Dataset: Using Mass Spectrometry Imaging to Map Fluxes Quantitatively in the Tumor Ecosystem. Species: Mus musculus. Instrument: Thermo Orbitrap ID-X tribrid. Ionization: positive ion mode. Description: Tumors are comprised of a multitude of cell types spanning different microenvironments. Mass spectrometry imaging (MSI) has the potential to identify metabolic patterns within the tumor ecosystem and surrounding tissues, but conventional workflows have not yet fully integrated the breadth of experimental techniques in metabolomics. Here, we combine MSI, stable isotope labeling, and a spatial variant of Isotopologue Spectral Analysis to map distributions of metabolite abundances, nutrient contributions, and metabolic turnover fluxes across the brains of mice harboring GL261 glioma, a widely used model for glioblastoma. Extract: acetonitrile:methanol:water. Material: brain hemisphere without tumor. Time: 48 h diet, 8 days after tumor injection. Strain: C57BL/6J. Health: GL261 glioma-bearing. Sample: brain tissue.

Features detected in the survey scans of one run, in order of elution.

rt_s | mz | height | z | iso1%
484 | 306.094 | 7.6e3 | - | -
484 | 88.076 | 7.1e3 | - | -
484 | 130.086 | 6.5e3 | - | -
484 | 107.081 | 6.3e3 | - | -
484 | 159.113 | 4.5e3 | - | -
484 | 114.055 | 3.9e3 | - | -
484 | 111.092 | 3.7e3 | - | -
486 | 709.935 | 3.2e4 | - | -
486 | 238.038 | 2.8e4 | - | -
486 | 621.444 | 2.5e4 | - | -
486 | 710.221 | 1.8e4 | - | -
486 | 828.090 | 1.4e4 | 2 | 51
486 | 275.037 | 7.3e3 | - | -
486 | 123.080 | 6.8e3 | - | -
486 | 115.087 | 6.8e3 | - | -
486 | 86.060 | 6.5e3 | - | -
486 | 347.058 | 5.3e3 | - | -
486 | 191.091 | 4.7e3 | - | -
486 | 99.055 | 4.6e3 | - | -
486 | 162.009 | 2.7e3 | - | -
487 | 151.075 | 6.2e4 | - | -
487 | 334.103 | 6.0e4 | - | -
487 | 176.971 | 5.1e4 | - | -
487 | 338.117 | 4.9e4 | - | -
487 | 333.100 | 4.1e4 | - | -
487 | 330.090 | 3.9e4 | - | -
487 | 130.050 | 1.9e4 | - | -
487 | 289.053 | 1.5e4 | - | -
487 | 87.054 | 1.2e4 | - | -
487 | 828.257 | 1.2e4 | 2 | 65
487 | 350.077 | 1.2e4 | - | -
487 | 84.044 | 1.1e4 | - | -
487 | 404.026 | 1.1e4 | - | -
487 | 131.118 | 8.3e3 | - | -
487 | 354.091 | 7.4e3 | - | -
487 | 116.071 | 7.4e3 | - | -
487 | 349.074 | 6.6e3 | - | -
487 | 292.104 | 6.4e3 | - | -
487 | 102.055 | 5.4e3 | - | -
487 | 296.135 | 3.9e3 | - | -
487 | 115.123 | 3.9e3 | - | -
487 | 193.133 | 3.8e3 | - | -
489 | 337.113 | 7.8e4 | - | -
489 | 309.111 | 6.3e4 | - | -
489 | 212.092 | 6.1e4 | - | -
489 | 316.135 | 6.0e4 | - | -
489 | 331.093 | 5.9e4 | - | -
489 | 312.121 | 5.9e4 | - | -
489 | 308.108 | 5.1e4 | - | -
489 | 150.067 | 5.0e4 | - | -
489 | 319.064 | 4.7e4 | - | -
489 | 311.118 | 4.1e4 | - | -
489 | 641.204 | 3.6e4 | - | -
489 | 642.208 | 3.3e4 | - | -
489 | 343.054 | 2.6e4 | - | -
489 | 636.188 | 2.6e4 | - | -
489 | 88.058 | 2.1e4 | - | -
489 | 151.069 | 2.1e4 | - | -
489 | 148.059 | 1.9e4 | - | -
489 | 348.071 | 1.5e4 | - | -
489 | 190.010 | 1.5e4 | - | -
489 | 353.087 | 1.5e4 | - | -
489 | 91.054 | 1.3e4 | - | -
489 | 347.067 | 1.1e4 | - | -
489 | 351.081 | 1.1e4 | - | -
489 | 145.134 | 1.1e4 | - | -
489 | 287.087 | 1.0e4 | - | -
489 | 211.992 | 9.8e3 | - | -
489 | 106.068 | 8.4e3 | - | -
489 | 158.045 | 8.2e3 | - | -
489 | 132.102 | 7.8e3 | - | -
489 | 267.987 | 6.1e3 | - | -
489 | 539.122 | 5.0e3 | - | -
489 | 250.051 | 4.8e3 | - | -
489 | 350.156 | 4.7e3 | - | -
489 | 301.053 | 3.3e3 | - | -
489 | 124.059 | 3.1e3 | - | -
489 | 126.066 | 2.9e3 | - | -
491 | 198.953 | 2.8e4 | - | -
491 | 622.190 | 2.1e4 | - | -
491 | 620.183 | 1.8e4 | - | -
491 | 623.193 | 1.7e4 | 1 | 60
491 | 168.102 | 1.4e4 | - | -
491 | 618.176 | 1.4e4 | - | -
491 | 619.180 | 1.3e4 | - | -
491 | 617.173 | 1.0e4 | - | -
491 | 158.960 | 9.7e3 | - | -
491 | 279.071 | 8.0e3 | - | -
491 | 377.069 | 6.6e3 | - | -
491 | 187.000 | 5.0e3 | - | -
491 | 126.055 | 4.4e3 | - | -
491 | 90.021 | 4.2e3 | - | -
491 | 277.103 | 4.0e3 | - | -
493 | 133.080 | 1.9e4 | - | -
493 | 220.935 | 1.7e4 | - | -
493 | 276.931 | 1.4e4 | - | -
493 | 90.055 | 1.4e4 | - | -
493 | 621.187 | 1.4e4 | - | -
493 | 258.920 | 1.0e4 | - | -
493 | 152.079 | 9.6e3 | - | -
493 | 312.099 | 4.5e3 | - | -
495 | 178.975 | 1.0e4 | - | -
495 | 91.054 | 9.8e3 | - | -
495 | 112.050 | 8.3e3 | - | -
495 | 134.045 | 5.1e3 | - | -
495 | 88.076 | 4.7e3 | - | -
495 | 214.099 | 3.6e3 | - | -
495 | 309.592 | 3.3e3 | - | -
495 | 100.024 | 2.5e3 | - | -
497 | 176.965 | 2.2e4 | - | -
497 | 177.974 | 1.7e4 | - | -
497 | 710.508 | 1.2e4 | - | -
497 | 245.077 | 1.1e4 | - | -
497 | 263.087 | 1.0e4 | - | -
497 | 352.920 | 6.7e3 | - | -
497 | 241.964 | 5.4e3 | - | -
497 | 372.114 | 4.6e3 | - | -
499 | 198.950 | 1.9e4 | - | -
499 | 123.964 | 8.6e3 | - | -
499 | 199.987 | 7.6e3 | - | -
499 | 236.934 | 7.3e3 | - | -
499 | 103.075 | 6.1e3 | - | -
499 | 530.904 | 6.1e3 | - | -
499 | 529.903 | 6.0e3 | - | -
499 | 164.066 | 4.4e3 | - | -
499 | 88.233 | 4.0e3 | - | -
499 | 275.983 | 3.7e3 | - | -
499 | 394.912 | 2.5e3 | - | -
499 | 214.088 | 2.5e3 | - | -
501 | 257.978 | 7.1e4 | - | -
501 | 374.905 | 3.1e4 | - | -
501 | 193.995 | 1.6e4 | - | -
501 | 299.004 | 1.6e4 | - | -
501 | 355.019 | 1.3e4 | - | -
501 | 158.154 | 1.1e4 | - | -
501 | 528.886 | 8.8e3 | - | -
501 | 123.040 | 7.2e3 | - | -
501 | 123.100 | 6.7e3 | - | -
501 | 277.986 | 4.3e3 | - | -
503 | 92.036 | 8.2e4 | - | -
503 | 98.984 | 7.1e4 | - | -
503 | 239.967 | 2.8e4 | 1 | 14
503 | 116.037 | 2.9e3 | - | -
505 | 704.864 | 6.2e4 | - | -
505 | 275.988 | 2.7e4 | - | -
505 | 550.868 | 2.3e4 | 1 | 17
505 | 98.983 | 1.8e4 | - | -
505 | 392.915 | 1.6e4 | - | -
505 | 259.975 | 1.1e4 | - | -
505 | 158.957 | 9.2e3 | - | -
505 | 141.051 | 8.1e3 | - | -
505 | 317.015 | 7.4e3 | - | -
505 | 152.093 | 5.2e3 | - | -
505 | 100.024 | 4.6e3 | - | -
505 | 376.902 | 3.9e3 | - | -
505 | 176.959 | 3.6e3 | - | -
505 | 456.909 | 3.6e3 | - | -
505 | 726.829 | 2.9e3 | - | -
505 | 252.144 | 2.8e3 | - | -
507 | 132.075 | 2.5e4 | - | -
507 | 102.127 | 2.0e4 | - | -
507 | 880.828 | 1.4e4 | - | -
507 | 121.086 | 9.6e3 | - | -
507 | 352.922 | 8.4e3 | - | -
507 | 135.067 | 8.0e3 | - | -
507 | 89.060 | 6.8e3 | - | -
507 | 273.917 | 6.6e3 | - | -
507 | 414.862 | 6.4e3 | - | -
507 | 270.148 | 6.0e3 | - | -
507 | 265.042 | 5.4e3 | - | -
507 | 116.071 | 4.6e3 | - | -
507 | 164.067 | 4.4e3 | - | -
507 | 113.071 | 4.2e3 | - | -
507 | 375.905 | 4.1e3 | - | -
507 | 97.076 | 3.7e3 | - | -
507 | 124.039 | 2.5e3 | - | -
507 | 144.065 | 2.5e3 | - | -
508 | 98.984 | 7.3e4 | - | -
508 | 138.091 | 2.0e4 | - | -
508 | 280.994 | 1.1e4 | - | -
508 | 123.964 | 1.1e4 | - | -
508 | 258.978 | 1.0e4 | - | -
508 | 255.945 | 8.7e3 | - | -
508 | 188.070 | 6.4e3 | - | -
508 | 301.002 | 3.4e3 | - | -
510 | 212.092 | 6.0e4 | - | -
510 | 200.128 | 2.7e3 | - | -
510 | 309.094 | 2.4e3 | - | -
512 | 449.048 | 5.4e4 | 1 | 29
512 | 619.996 | 2.5e4 | - | -
512 | 448.045 | 1.4e4 | - | -
512 | 447.042 | 1.0e4 | - | -
512 | 152.057 | 9.0e3 | - | -
512 | 141.051 | 7.6e3 | - | -
512 | 226.180 | 7.3e3 | - | -
512 | 100.076 | 6.7e3 | - | -
512 | 452.058 | 6.5e3 | - | -
512 | 95.060 | 6.2e3 | - | -
512 | 176.962 | 4.9e3 | - | -
512 | 149.023 | 4.2e3 | - | -
512 | 393.919 | 3.7e3 | - | -
512 | 127.087 | 2.5e3 | - | -
514 | 81.045 | 7.5e4 | - | -
514 | 93.040 | 1.2e4 | - | -
514 | 115.087 | 8.4e3 | - | -
514 | 612.105 | 8.2e3 | - | -
514 | 625.013 | 6.7e3 | - | -
514 | 123.080 | 5.5e3 | - | -
514 | 219.029 | 4.3e3 | - | -
514 | 100.112 | 4.2e3 | - | -
514 | 116.002 | 4.2e3 | - | -
514 | 617.121 | 3.5e3 | - | -
514 | 159.061 | 3.2e3 | - | -
514 | 152.082 | 3.2e3 | - | -
514 | 154.086 | 2.8e3 | - | -
514 | 190.067 | 2.6e3 | - | -
516 | 79.042 | 7.9e4 | - | -
516 | 130.159 | 1.4e4 | - | -
516 | 90.091 | 1.4e4 | - | -
516 | 114.091 | 1.2e4 | - | -
516 | 145.134 | 1.1e4 | - | -
516 | 112.051 | 1.1e4 | - | -
516 | 93.045 | 9.0e3 | - | -
516 | 123.040 | 7.8e3 | - | -
516 | 89.060 | 7.1e3 | - | -
516 | 86.060 | 5.5e3 | - | -
516 | 132.056 | 4.7e3 | - | -
516 | 139.018 | 4.7e3 | - | -
516 | 172.116 | 4.4e3 | - | -
516 | 157.028 | 4.3e3 | - | -
516 | 112.076 | 3.2e3 | - | -
516 | 705.867 | 2.8e3 | - | -
516 | 315.114 | 2.7e3 | - | -
518 | 728.809 | 2.7e4 | - | -
518 | 158.154 | 1.1e4 | - | -
518 | 121.086 | 9.9e3 | - | -
518 | 126.066 | 3.9e3 | - | -
518 | 129.066 | 2.3e3 | - | -
519 | 74.096 | 5.4e4 | - | -
519 | 74.096 | 1.2e4 | - | -
519 | 393.907 | 9.5e3 | - | -
519 | 113.107 | 5.4e3 | - | -
519 | 118.065 | 4.0e3 | - | -
519 | 202.228 | 3.6e3 | - | -
519 | 92.032 | 2.8e3 | - | -
521 | 552.845 | 5.4e4 | - | -
521 | 139.123 | 6.5e3 | - | -
521 | 528.887 | 4.8e3 | - | -
521 | 237.937 | 3.4e3 | - | -
523 | 81.045 | 8.3e4 | - | -
523 | 121.966 | 2.5e4 | - | -
523 | 188.070 | 8.2e3 | - | -
523 | 116.071 | 6.5e3 | - | -
523 | 89.115 | 6.3e3 | - | -
523 | 103.956 | 6.3e3 | - | -
523 | 72.081 | 5.9e3 | - | -
523 | 390.882 | 5.6e3 | - | -
523 | 406.146 | 5.3e3 | - | -
523 | 276.196 | 4.4e3 | - | -
523 | 240.071 | 4.2e3 | - | -
523 | 148.060 | 4.1e3 | - | -
523 | 110.060 | 4.0e3 | - | -
523 | 170.092 | 3.6e3 | - | -
523 | 124.059 | 3.0e3 | - | -
525 | 98.984 | 5.2e4 | - | -
525 | 550.881 | 4.9e4 | - | -
525 | 394.892 | 4.7e4 | - | -
525 | 136.062 | 2.4e4 | - | -
525 | 80.049 | 2.0e4 | - | -
525 | 89.060 | 6.7e3 | - | -
525 | 123.100 | 6.4e3 | - | -
525 | 245.027 | 5.9e3 | - | -
525 | 236.950 | 3.0e3 | - | -
525 | 147.113 | 3.0e3 | - | -
525 | 792.746 | 2.9e3 | - | -
525 | 108.068 | 2.8e3 | - | -
525 | 239.149 | 2.3e3 | - | -
527 | 522.987 | 1.0e4 | - | -
527 | 95.060 | 7.3e3 | - | -
527 | 106.053 | 5.2e3 | - | -
527 | 592.825 | 5.0e3 | - | -
527 | 326.003 | 4.1e3 | - | -
527 | 154.123 | 3.2e3 | - | -
527 | 665.582 | 2.9e3 | - | -
527 | 374.910 | 2.4e3 | - | -
529 | 81.045 | 7.8e4 | - | -
529 | 527.034 | 1.2e4 | - | -
529 | 145.134 | 1.0e4 | - | -
529 | 329.013 | 9.9e3 | - | -
529 | 341.003 | 5.1e3 | - | -
529 | 516.967 | 4.2e3 | - | -
529 | 142.086 | 3.2e3 | - | -
531 | 79.042 | 7.1e4 | - | -
531 | 104.106 | 2.9e4 | - | -
531 | 115.087 | 9.1e3 | - | -
531 | 87.044 | 7.6e3 | - | -
531 | 347.024 | 4.8e3 | - | -
533 | 138.091 | 2.3e4 | - | -
533 | 112.051 | 8.4e3 | - | -
533 | 116.143 | 7.9e3 | - | -
533 | 141.051 | 6.5e3 | - | -
533 | 113.107 | 5.6e3 | - | -
533 | 123.080 | 5.6e3 | - | -
533 | 748.828 | 5.3e3 | - | -
533 | 170.118 | 5.2e3 | - | -
533 | 314.915 | 5.1e3 | - | -
533 | 596.809 | 4.4e3 | - | -
533 | 100.112 | 4.2e3 | - | -
533 | 134.117 | 3.8e3 | - | -
535 | 212.092 | 3.7e4 | - | -
535 | 123.100 | 7.5e3 | - | -
535 | 262.204 | 7.4e3 | - | -
535 | 114.055 | 2.6e3 | - | -
537 | 260.197 | 2.5e4 | 1 | 18
537 | 95.060 | 5.3e3 | - | -
539 | 468.095 | 7.1e4 | 1 | 32
539 | 467.092 | 5.5e4 | - | -
539 | 473.112 | 4.3e4 | 1 | 42
539 | 466.088 | 3.1e4 | - | -
539 | 471.105 | 2.8e4 | - | -
539 | 105.104 | 1.6e4 | - | -
539 | 465.085 | 1.4e4 | - | -
539 | 205.155 | 8.9e3 | - | -
539 | 645.062 | 7.6e3 | - | -
539 | 643.055 | 5.2e3 | - | -
541 | 472.109 | 3.7e4 | - | -
541 | 178.975 | 1.6e4 | - | -
541 | 644.059 | 8.2e3 | - | -
541 | 86.060 | 7.5e3 | - | -
541 | 269.976 | 7.3e3 | - | -
541 | 553.846 | 4.4e3 | - | -
543 | 116.070 | 7.1e3 | - | -
543 | 89.060 | 6.8e3 | - | -
545 | 104.098 | 1.8e4 | - | -
545 | 104.115 | 1.8e4 | - | -
545 | 104.099 | 1.3e4 | - | -
545 | 104.133 | 1.2e4 | - | -
545 | 322.993 | 1.1e4 | - | -
545 | 104.112 | 1.0e4 | - | -
545 | 340.019 | 1.0e4 | - | -
545 | 123.964 | 8.8e3 | - | -
545 | 86.096 | 8.5e3 | - | -
545 | 104.096 | 7.7e3 | - | -
545 | 104.075 | 6.9e3 | - | -
545 | 104.092 | 6.1e3 | - | -
546 | 173.477 | 4.8e4 | - | -
546 | 105.104 | 4.6e4 | - | -
546 | 750.791 | 1.3e4 | - | -
546 | 131.118 | 9.5e3 | - | -
546 | 438.855 | 4.7e3 | - | -
546 | 103.789 | 4.3e3 | - | -
546 | 98.060 | 3.1e3 | - | -
548 | 726.846 | 1.9e4 | - | -
548 | 88.076 | 1.5e4 | - | -
548 | 104.425 | 7.4e3 | - | -
548 | 566.846 | 6.7e3 | - | -
548 | 614.772 | 6.6e3 | - | -
548 | 72.081 | 6.6e3 | - | -
548 | 99.055 | 5.9e3 | - | -
548 | 258.978 | 4.7e3 | - | -
548 | 111.092 | 4.0e3 | - | -
550 | 177.975 | 1.6e4 | - | -
550 | 104.100 | 1.4e4 | - | -
550 | 121.086 | 1.3e4 | - | -
550 | 612.812 | 9.7e3 | - | -
550 | 100.076 | 9.0e3 | - | -
550 | 770.764 | 9.0e3 | - | -
550 | 114.091 | 8.8e3 | - | -
550 | 93.045 | 7.1e3 | - | -
550 | 157.028 | 5.7e3 | - | -
550 | 259.975 | 5.5e3 | - | -
550 | 434.985 | 5.3e3 | - | -
550 | 104.084 | 5.3e3 | - | -
550 | 104.123 | 4.1e3 | - | -
552 | 523.998 | 3.7e4 | - | -
552 | 173.478 | 3.2e4 | - | -
552 | 104.115 | 1.3e4 | - | -
552 | 104.117 | 8.5e3 | - | -
552 | 87.044 | 7.5e3 | - | -
552 | 97.991 | 5.9e3 | - | -
554 | 341.003 | 2.7e4 | - | -
554 | 109.076 | 2.7e4 | 1 | 10
554 | 126.102 | 2.1e4 | - | -
554 | 138.091 | 1.4e4 | - | -
554 | 83.060 | 1.1e4 | - | -
554 | 529.015 | 7.9e3 | - | -
554 | 516.967 | 5.9e3 | - | -
554 | 214.927 | 5.8e3 | - | -
554 | 151.096 | 3.6e3 | - | -
554 | 97.076 | 3.4e3 | - | -
556 | 112.050 | 9.3e3 | - | -
556 | 760.585 | 4.8e3 | - | -
556 | 731.606 | 2.9e3 | - | -
558 | 212.092 | 5.7e4 | 1 | 9
558 | 122.071 | 4.9e3 | - | -
558 | 90.021 | 2.8e3 | - | -
560 | 265.112 | 1.0e4 | - | -
560 | 255.945 | 8.7e3 | - | -
560 | 95.060 | 4.4e3 | - | -
560 | 414.862 | 4.2e3 | - | -
